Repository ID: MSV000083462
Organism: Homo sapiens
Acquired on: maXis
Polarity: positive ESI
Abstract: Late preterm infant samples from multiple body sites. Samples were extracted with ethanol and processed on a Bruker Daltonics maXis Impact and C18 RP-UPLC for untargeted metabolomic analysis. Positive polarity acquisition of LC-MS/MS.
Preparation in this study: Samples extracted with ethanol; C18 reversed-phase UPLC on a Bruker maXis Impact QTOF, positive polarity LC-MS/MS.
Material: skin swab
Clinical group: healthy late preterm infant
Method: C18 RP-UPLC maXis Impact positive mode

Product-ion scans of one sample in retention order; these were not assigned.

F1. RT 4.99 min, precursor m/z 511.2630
125.0999=86;133.1030=46;143.1057=35;147.1192=36;149.0694=38;149.0983=45;247.1739=35;267.1667=43;285.1061=47;301.0989=39
323.1456=36;351.2118=39;383.1855=46;508.2669=55;508.3000=46;509.2813=127;509.3176=162;511.2612=999

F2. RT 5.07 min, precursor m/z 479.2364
123.0819=46;153.0956=59;249.1165=80;267.1598=53;305.1400=86;476.2770=60;477.2922=290;479.2359=999

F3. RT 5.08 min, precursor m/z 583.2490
143.0887=232;159.1181=73;183.1199=65;201.1328=242;261.1535=77;267.1608=215;283.1371=92;343.1561=113;403.1800=277;404.1833=87
463.2015=394;464.2096=76;523.2263=765;524.2302=252;580.3635=256;581.2963=156;581.3731=343;583.2467=999

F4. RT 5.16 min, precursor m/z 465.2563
105.0356=90;125.0972=60;149.0271=124;149.0612=657;163.0797=63;189.1161=62;193.0911=111;227.1318=111;233.0845=71;241.1474=84
245.1406=96;259.1567=91;277.0760=57;381.1011=87;445.2627=68;463.2432=189;463.2783=227;465.2558=999

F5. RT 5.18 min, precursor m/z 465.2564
105.0365=95;107.0871=92;125.0978=67;133.1020=62;149.0269=167;149.0624=643;183.1061=87;189.1204=75;227.1297=105;233.0874=65
249.1158=95;259.1615=82;277.0752=74;381.1060=88;393.1000=76;463.2387=389;463.2753=307;465.2580=999

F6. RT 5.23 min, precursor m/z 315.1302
105.0360=329;106.0385=29;149.0630=999;150.0654=102

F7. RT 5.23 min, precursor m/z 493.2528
137.0963=42;147.1248=40;165.0960=47;167.1096=41;245.1431=37;249.1147=410;249.1546=56;250.1143=71;267.1127=41;305.1423=196
306.1434=46;491.2728=178;491.3052=175;493.2520=999

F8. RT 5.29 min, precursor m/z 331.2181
79.0564=35;83.0889=34;95.0897=22;97.1034=75;105.0359=246;107.0875=40;109.1019=27;121.0315=72;125.0995=100;149.0628=999
150.0648=128;153.0968=21;155.1099=28;165.0580=111;189.1136=37;293.2230=21

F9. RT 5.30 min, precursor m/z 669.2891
169.1035=122;227.1476=229;228.1509=100;337.1113=320;338.1137=96;353.1051=214;353.2009=186;354.1133=80;369.1728=97;409.1706=187
429.2006=80;489.2198=167;549.2407=325;550.2336=82;609.2665=589;610.2646=206;667.3824=106;669.2879=999

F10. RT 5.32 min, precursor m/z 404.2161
83.0505=41;85.0308=60;91.0575=35;93.0731=140;95.0522=44;99.0466=35;105.0724=999;106.0770=71;111.0463=88;119.0511=69
121.0681=986;122.0717=66;129.0576=113;143.0888=36;147.0663=97;153.0337=67;163.0779=39;203.0294=39

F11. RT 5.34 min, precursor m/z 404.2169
69.0381=37;83.0532=32;93.0733=216;95.0873=33;99.0506=31;103.0436=27;105.0412=48;105.0724=999;106.0759=111;111.0452=46
119.0517=61;121.0680=803;122.0714=50;129.0569=110;144.0264=30;147.0686=64

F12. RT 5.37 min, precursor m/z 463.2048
111.1190=46;125.1002=64;145.1043=57;151.1143=52;189.1171=50;227.1344=77;243.0854=117;245.1448=94;255.1601=74;273.1786=58
341.1610=62;347.1176=234;425.2633=53;443.2800=93;461.2274=83;461.2615=146;461.2957=118;463.2043=999

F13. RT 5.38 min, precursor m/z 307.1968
105.0719=266;107.0517=240;130.0446=222;131.0541=211;133.0664=443;137.0625=519;147.0481=600;161.0639=318;162.0709=831;163.0793=253
179.0905=188;207.0848=354;208.0923=167;229.0901=273;235.0803=999;252.0804=167;253.0924=192;267.1075=262

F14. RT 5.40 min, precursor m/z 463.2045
93.0716=32;135.1245=34;163.1115=34;227.1334=86;243.0902=83;255.1647=65;341.1651=42;347.1190=104;348.1214=35;367.1931=38
443.2814=42;461.2594=144;461.2985=91;463.2051=999

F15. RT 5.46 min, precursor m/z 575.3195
125.0972=186;171.1048=215;175.1013=189;189.1174=307;213.1162=371;227.1330=811;245.1452=274;261.1153=451;337.1129=999;338.1161=224
365.1432=353;369.1979=186;383.2147=205;387.2112=403;401.2259=219;415.2406=244;557.3096=229;575.3244=332

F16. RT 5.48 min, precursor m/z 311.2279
91.0564=53;93.0720=52;105.0366=316;105.0727=121;107.0498=76;119.0538=104;119.0871=83;123.0878=55;131.0899=83;147.0492=129
149.0635=999;149.1009=86;155.1113=81;162.0707=127;211.0801=178;235.0793=83;253.0965=69;267.1093=55

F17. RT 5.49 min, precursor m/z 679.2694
335.2278=54;337.1125=524;337.2010=22;337.2419=39;338.1184=76;351.1647=24;351.2201=58;363.2189=31;365.1442=999;365.2027=34
366.1463=233;367.1491=40;367.1938=68;369.1942=34;371.2371=21;385.1972=92;677.3632=23;677.4113=31

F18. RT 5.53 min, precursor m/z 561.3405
97.1030=251;125.0987=759;157.0894=547;171.1053=495;175.1036=250;189.1172=792;213.1183=545;227.1339=999;245.1436=524;355.2176=425
369.2343=398;373.2337=607;387.2485=334;401.2281=324;525.3253=325;543.3243=419;559.2999=268;559.3359=402

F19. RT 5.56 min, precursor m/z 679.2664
227.1328=27;245.1447=25;335.2285=23;337.1125=493;338.1172=123;351.2194=32;353.2048=26;363.1824=36;365.1443=999;365.2010=41
365.2410=28;366.1486=203;367.1935=52;381.1665=22;383.1959=23;385.2034=58;409.1700=26;677.3976=51

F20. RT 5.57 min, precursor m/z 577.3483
125.0997=123;189.1161=109;227.1342=255;231.1284=76;245.1478=141;261.1157=538;262.1143=81;267.1607=104;337.1127=999;338.1171=221
363.2179=126;365.1447=285;366.1509=102;373.2294=74;437.2603=72;574.3245=81;575.3281=365;577.3452=339

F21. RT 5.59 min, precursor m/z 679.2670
227.1324=44;245.1473=29;335.2252=62;337.1133=540;338.1135=104;363.1864=93;364.1871=27;365.0826=41;365.1445=999;366.1465=207
367.1537=39;367.1941=24;367.2198=48;369.2036=23;385.2017=63;677.3298=37;677.3752=24;677.4128=43

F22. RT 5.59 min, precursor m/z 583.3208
125.1030=45;153.0942=72;189.1197=66;211.1020=72;225.1173=47;227.1338=102;237.1541=49;265.1438=58;267.1624=186;337.1142=112
395.2173=147;396.2212=45;409.2244=65;425.2100=53;580.3339=120;580.3680=137;581.3106=525;583.3239=999

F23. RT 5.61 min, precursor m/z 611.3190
125.0985=16;189.1215=10;197.0808=19;211.0989=47;227.1297=25;337.1126=16;367.2209=12;401.2397=10;402.2273=10;415.2441=12
423.2090=155;424.2129=42;437.2227=108;438.2374=12;608.3644=17;609.2653=16;609.3339=64;611.3181=999

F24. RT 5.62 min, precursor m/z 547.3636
97.1032=117;125.1004=328;153.0960=89;171.1051=99;189.1166=155;191.1173=70;217.1503=183;227.1342=196;233.0850=204;245.1430=117
293.2169=85;337.1115=999;338.1129=182;359.2480=152;369.2351=126;387.2469=269;529.3469=142;545.3623=394

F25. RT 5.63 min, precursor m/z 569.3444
97.1040=77;125.0995=146;139.0811=71;153.0960=94;155.1116=109;189.1153=140;213.1052=74;227.1325=252;245.1461=67;337.1237=93
381.2338=95;383.2060=79;409.2294=205;410.2334=73;553.3126=68;566.3782=146;567.3572=364;569.3401=999

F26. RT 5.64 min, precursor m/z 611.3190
125.0990=16;153.0956=12;171.1082=17;189.1158=15;197.0846=14;211.1006=56;213.1165=14;227.1306=30;267.1631=22;337.1174=18
401.2301=13;423.2113=199;424.2122=42;425.2053=14;437.2259=94;438.2256=21;609.3425=85;611.3207=999

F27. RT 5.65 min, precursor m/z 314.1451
95.0528=26;105.0368=306;106.0388=22;107.0911=23;125.0975=21;149.0638=999;150.0670=110;227.0646=29;231.0591=40;245.0741=50
263.0878=37

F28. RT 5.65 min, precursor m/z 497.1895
99.0860=12;105.0375=15;123.0832=16;183.1025=13;193.1262=13;233.0834=249;234.0851=35;261.1159=16;381.1048=225;382.1078=71
495.2667=17;495.3059=43;497.1903=999

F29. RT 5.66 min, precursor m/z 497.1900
127.1152=12;149.0638=13;153.0974=10;157.0878=18;233.0841=269;234.0867=47;261.1183=13;263.0854=15;277.0737=10;305.1033=12
381.1041=259;382.1075=59;383.1065=10;494.3368=13;495.2736=19;497.1910=999

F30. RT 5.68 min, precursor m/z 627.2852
125.0975=84;213.1168=133;227.1343=329;245.1471=83;301.1017=91;436.2107=143;437.2221=76;439.1713=238;440.1782=109;453.1877=117
457.1853=219;471.1943=104;624.0479=449;624.3232=999;625.0503=94;625.3312=365;625.3766=218;627.2798=605

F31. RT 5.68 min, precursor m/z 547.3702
125.0986=178;143.1096=87;153.0969=77;171.1078=96;189.1142=263;193.1299=73;217.1489=102;227.1308=71;233.0529=66;233.0851=234
245.1436=64;261.1155=69;337.1131=999;338.1196=256;369.2341=58;387.2451=149;545.2930=152;545.3601=423

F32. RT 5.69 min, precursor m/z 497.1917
125.0998=14;129.0569=33;141.0944=15;151.1169=17;233.0843=210;234.0855=37;245.0778=18;261.1173=16;263.1038=14;277.0748=108
278.0801=15;375.1528=28;381.1036=178;382.1071=53;494.2892=18;495.3033=27;495.3539=16;497.1910=999

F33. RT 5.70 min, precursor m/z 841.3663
279.1792=61;339.2028=65;340.2062=20;399.2276=30;541.2544=29;601.2751=53;661.2913=33;662.2999=17;721.3250=106;722.3294=37
723.3320=17;781.3436=315;782.3499=114;783.3509=37;837.5213=19;839.4274=20;839.4835=29;841.3669=999

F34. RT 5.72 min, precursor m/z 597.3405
125.0994=56;183.1061=19;189.1160=33;211.0997=57;227.1315=33;283.1547=19;337.1157=16;387.2495=31;397.2343=17;409.2314=226
410.2336=53;413.2285=20;415.2461=19;437.2236=92;583.3278=22;594.3514=18;595.3604=178;597.3397=999

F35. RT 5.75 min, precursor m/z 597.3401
125.1013=54;171.1042=34;189.1137=28;211.1007=58;227.1339=77;228.1373=23;245.1467=31;371.2198=30;373.1653=19;387.2490=31
409.2321=192;410.2330=42;413.2238=31;437.2224=79;438.2389=20;594.3522=51;595.3574=390;597.3398=999

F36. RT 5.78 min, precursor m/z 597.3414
125.1021=29;153.0904=31;171.1052=42;189.1149=56;211.1003=41;227.1347=82;245.1497=27;337.1126=42;338.1175=28;387.2453=34
409.2313=207;410.2280=47;413.2327=38;415.2435=38;437.2268=77;594.3488=58;595.3589=544;597.3418=999

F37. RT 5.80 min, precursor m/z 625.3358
211.0993=32;227.1335=22;393.9798=27;437.2242=135;438.2296=36;476.0034=23;478.0011=49;540.0202=119;541.0225=23;558.0308=41
622.0450=999;623.0477=274;625.3353=569

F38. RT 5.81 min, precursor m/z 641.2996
125.1006=48;189.1176=36;227.1339=496;228.1358=93;245.0739=101;263.0863=267;301.1046=66;319.1110=34;337.1152=58;397.1594=37
415.1709=121;453.1915=846;454.1946=209;471.2028=405;472.2014=77;638.3781=42;639.3464=150;641.3004=999

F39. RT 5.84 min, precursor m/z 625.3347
211.0991=26;393.9808=21;437.2260=87;438.2282=26;455.9961=20;478.0029=47;540.0189=112;541.0236=21;558.0298=43;622.0446=999
623.0477=280;625.3347=362

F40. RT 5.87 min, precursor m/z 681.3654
227.1329=38;267.1283=41;321.2088=47;337.1121=459;337.2424=32;338.1166=115;365.1454=999;365.2426=39;366.1488=227;367.1534=43
367.2196=79;369.1829=42;381.1434=75;437.2220=58;493.2552=62;679.3923=55;679.4761=130;681.3618=494

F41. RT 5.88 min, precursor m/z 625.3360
393.9802=25;437.2254=44;455.9980=27;476.0069=27;478.0010=39;540.0193=117;558.0316=41;622.0441=999;623.0464=256;625.3354=185

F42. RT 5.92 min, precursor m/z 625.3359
455.9992=25;476.0058=27;478.0008=40;540.0188=108;541.0213=22;558.0278=37;622.0442=999;623.0464=270;625.3339=54

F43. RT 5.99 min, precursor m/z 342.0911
95.0521=45;105.0367=999;106.0400=44;149.0636=644;150.0670=69;150.9876=218;163.0798=65;168.9992=107;177.0058=35;194.9807=49
195.0158=124;212.9898=204;231.0003=71;239.0052=192;240.0096=31;257.0176=38;265.0158=55;283.0335=239

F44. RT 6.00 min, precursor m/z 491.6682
105.0367=278;106.0402=22;149.0635=514;150.0671=54;179.0060=30;197.0174=55;215.0284=92;267.0604=56;273.0839=25;285.0716=80
334.1049=999;335.1072=122;345.0746=32;371.0901=118;372.0945=25;389.1008=83;475.1195=273;476.1228=77

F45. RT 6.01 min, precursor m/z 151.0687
77.0417=198;78.0455=23;95.0521=349;96.0553=41;105.0382=999;106.0411=164;149.0635=194

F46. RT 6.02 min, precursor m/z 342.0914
77.0414=37;95.0521=44;105.0368=999;106.0395=64;149.0636=761;150.0668=71;150.9876=176;163.0789=104;168.9995=97;177.0055=38
194.9784=44;195.0166=115;212.9896=198;230.9997=53;239.0072=209;257.0164=37;265.0170=54;283.0337=225

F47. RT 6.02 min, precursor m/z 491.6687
105.0368=283;149.0636=518;150.0672=50;179.0071=27;197.0173=55;215.0283=100;267.0607=52;273.0843=28;285.0723=87;334.1050=999
335.1079=126;336.1023=24;345.0738=32;371.0904=105;372.0938=21;389.1018=91;475.1190=257;476.1230=79

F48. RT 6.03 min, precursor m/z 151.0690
77.0418=200;78.0444=21;95.0522=320;96.0557=33;105.0385=999;106.0415=152;149.0634=179

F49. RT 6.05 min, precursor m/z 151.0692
77.0418=210;95.0522=315;96.0557=44;105.0382=999;106.0410=175;149.0634=182

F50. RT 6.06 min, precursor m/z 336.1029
77.0424=25;95.0525=58;105.0368=986;106.0395=96;149.0637=999;150.0668=181;151.0693=61;160.9950=111;179.0070=263;180.0096=25
197.0177=523;198.0205=44;215.0286=870;216.0326=74;233.0408=68;267.0619=67;285.0732=111;286.0749=23

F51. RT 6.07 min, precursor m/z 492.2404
105.0366=300;149.0637=579;150.0668=53;179.0064=33;197.0173=60;215.0285=98;267.0616=56;273.0837=27;285.0721=83;334.1053=999
335.1079=101;336.1026=27;345.0734=31;371.0907=121;372.0917=23;389.1010=83;475.1195=283;476.1227=69

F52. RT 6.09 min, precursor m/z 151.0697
77.0422=203;78.0449=29;95.0524=343;96.0569=35;105.0387=999;106.0416=174;149.0636=197

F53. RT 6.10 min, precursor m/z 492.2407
105.0368=323;106.0403=28;149.0637=576;150.0673=51;179.0064=37;197.0173=62;215.0283=106;267.0613=58;273.0841=30;285.0720=85
334.1055=999;335.1081=101;336.1024=29;345.0750=35;371.0905=113;389.1009=85;475.1196=276;476.1226=70

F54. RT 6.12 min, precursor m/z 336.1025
77.0415=38;95.0524=64;105.0369=999;106.0400=96;149.0637=943;150.0676=142;151.0695=46;160.9956=101;179.0069=272;180.0112=26
197.0173=494;198.0229=35;215.0285=815;216.0297=51;233.0391=55;241.0467=25;267.0606=65;285.0706=95

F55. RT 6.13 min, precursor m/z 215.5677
56.9711=44;77.0423=124;95.0520=150;105.0376=999;106.0390=47;117.0048=65;160.9958=163;179.0070=558;184.0080=60;197.0180=790
198.0197=66

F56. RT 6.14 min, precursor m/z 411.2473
105.0734=55;149.0607=184;211.0979=63;409.2663=65;411.2464=999

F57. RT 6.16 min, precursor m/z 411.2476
123.0836=54;149.0657=104;159.1199=69;411.2467=999

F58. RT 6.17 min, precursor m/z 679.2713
334.1036=20;337.1141=622;338.1187=107;363.1831=20;365.1466=999;365.2033=21;365.2408=48;366.1496=237;367.1533=25;367.2302=20
367.2571=27;383.1874=52;677.4647=29

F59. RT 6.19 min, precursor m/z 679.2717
337.1136=571;337.2405=35;338.1172=87;339.2571=20;361.2421=26;363.1971=25;365.1465=999;365.2075=21;365.2411=60;365.2845=24
366.1492=213;367.1517=37;367.2228=26;373.2382=33;383.1851=23;677.3911=25

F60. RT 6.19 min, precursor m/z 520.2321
105.0389=79;106.0514=33;149.0637=999;150.0684=195;184.0774=130;193.0924=111;227.1342=37;276.1323=39;311.1648=28;333.1065=46
333.2106=28;334.0974=28;337.1384=47;373.2331=36;403.1474=38;517.3389=127;517.3815=48;518.3212=37
